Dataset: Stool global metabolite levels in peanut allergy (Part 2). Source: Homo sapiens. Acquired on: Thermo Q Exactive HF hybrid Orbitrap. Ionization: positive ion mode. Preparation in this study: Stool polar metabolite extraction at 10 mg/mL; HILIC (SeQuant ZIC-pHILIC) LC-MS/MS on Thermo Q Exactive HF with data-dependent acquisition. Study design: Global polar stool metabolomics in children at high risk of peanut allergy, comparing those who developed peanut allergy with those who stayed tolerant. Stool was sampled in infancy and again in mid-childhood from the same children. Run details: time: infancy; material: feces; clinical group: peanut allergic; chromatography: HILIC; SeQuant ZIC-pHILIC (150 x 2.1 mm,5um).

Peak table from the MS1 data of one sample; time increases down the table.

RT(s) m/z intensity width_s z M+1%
310 246.0974 1.9e7 26 1 4
310 206.0850 1.7e6 18 1 6
313 138.0554 8.6e5 29 1 8
315 126.0553 9.5e5 30 1 5
318 150.0778 1.8e6 16 1 4
318 203.1395 1.6e6 43 - -
318 186.0766 1.5e6 32 - -
318 202.1807 1.4e6 29 1 9
318 195.0769 1.0e6 25 1 7
319 252.1092 7.8e6 18 1 3
319 128.0709 6.0e6 60 1 4
319 151.0618 2.0e6 17 1 4
319 114.0919 1.1e6 80 1 4
319 146.0274 1.0e6 26 - -
319 124.0650 9.0e5 9 1 8
319 140.0822 8.2e5 19 - -
321 124.0146 1.1e6 24 1 8
322 168.1135 1.3e6 33 1 6
325 146.0816 9.9e5 23 - -
327 124.0397 2.0e8 30 1 7
329 113.0351 3.1e6 10 1 4
330 124.0647 1.1e6 14 - -
332 233.1502 9.4e5 19 - -
333 233.1500 1.3e6 24 - -
333 141.0663 8.6e5 18 - -
335 206.0815 6.5e7 23 - -
335 168.0658 9.1e6 20 1 4
335 80.0502 4.4e6 268 - -
335 117.0551 8.3e5 25 - -
336 229.1549 1.2e7 46 1 5
340 223.1080 7.6e6 19 1 3
340 207.0848 7.4e6 19 1 1
340 113.0714 6.6e6 18 1 2
340 160.0762 7.8e5 21 1 10
341 215.1394 6.1e6 43 - -
341 188.0711 1.1e6 19 - -
344 279.1343 1.8e6 23 - -
345 275.1061 1.3e7 32 1 23
345 313.0852 1.9e6 22 1 7
351 190.1077 7.4e6 29 1 4
351 113.0351 4.7e6 26 - -
351 235.1808 3.5e6 69 - -
351 184.1085 8.7e5 18 1 6
352 264.0904 1.2e7 21 1 3
352 247.1444 6.0e6 18 1 6
356 116.0711 1.3e6 25 - -
356 247.1296 9.6e5 25 - -
358 167.0566 3.5e6 16 1 3
358 158.0815 3.4e6 33 1 3
362 192.0692 4.8e6 27 1 3
362 189.1237 3.9e6 41 - -
362 114.0554 2.6e6 21 1 2
362 134.0815 1.9e6 15 1 2
362 218.1028 1.4e6 21 1 5
362 148.0431 1.0e6 26 - -
364 268.1042 6.5e6 18 1 3
364 264.1444 2.4e6 32 - -
364 88.0222 1.1e6 19 - -
364 161.1005 9.5e5 27 - -
365 206.1027 2.1e6 19 1 4
371 160.0970 1.7e7 30 - -
371 100.0763 8.9e6 29 - -
371 134.0274 3.0e6 19 1 2
371 176.0381 1.9e6 24 1 4
371 162.0764 1.2e6 32 1 5
372 178.0535 3.4e7 43 1 5
372 257.1134 2.6e7 20 1 6
372 160.0430 5.2e6 35 1 3
372 188.0921 4.8e6 27 - -
372 126.0554 2.9e6 26 - -
372 170.0816 1.1e6 25 - -
377 167.0454 1.2e7 20 1 4
380 265.1507 5.4e6 14 1 1
380 243.1091 5.0e6 14 1 3
380 127.0619 1.3e6 16 - -
380 110.0354 8.2e5 14 - -
381 220.1182 3.9e7 24 1 7
381 242.1003 4.1e6 18 - -
381 162.1128 2.9e6 22 - -
381 174.0766 1.7e6 17 1 4
381 235.0751 1.3e6 17 - -
381 260.1607 1.1e6 23 1 11
381 233.1136 9.5e5 20 1 7
382 150.1127 4.0e7 16 1 5
382 172.0972 1.3e6 31 1 6
384 136.0620 4.8e7 19 1 4
389 176.0920 2.1e7 26 1 4
389 219.1344 2.1e6 27 1 4
390 90.0556 1.9e6 17 - -
390 280.1390 1.5e6 21 1 6
390 164.0922 1.1e6 15 - -
392 114.0558 4.0e6 12 - -
393 137.0460 3.3e7 24 1 3
393 132.0658 1.1e7 21 - -
393 433.2368 3.8e6 23 1 12
393 166.0727 3.1e6 17 1 3
395 253.0934 4.7e6 15 1 3
395 275.0754 2.7e6 17 1 5
395 280.1397 1.1e6 8 1 8
396 104.0712 1.3e6 82 - -
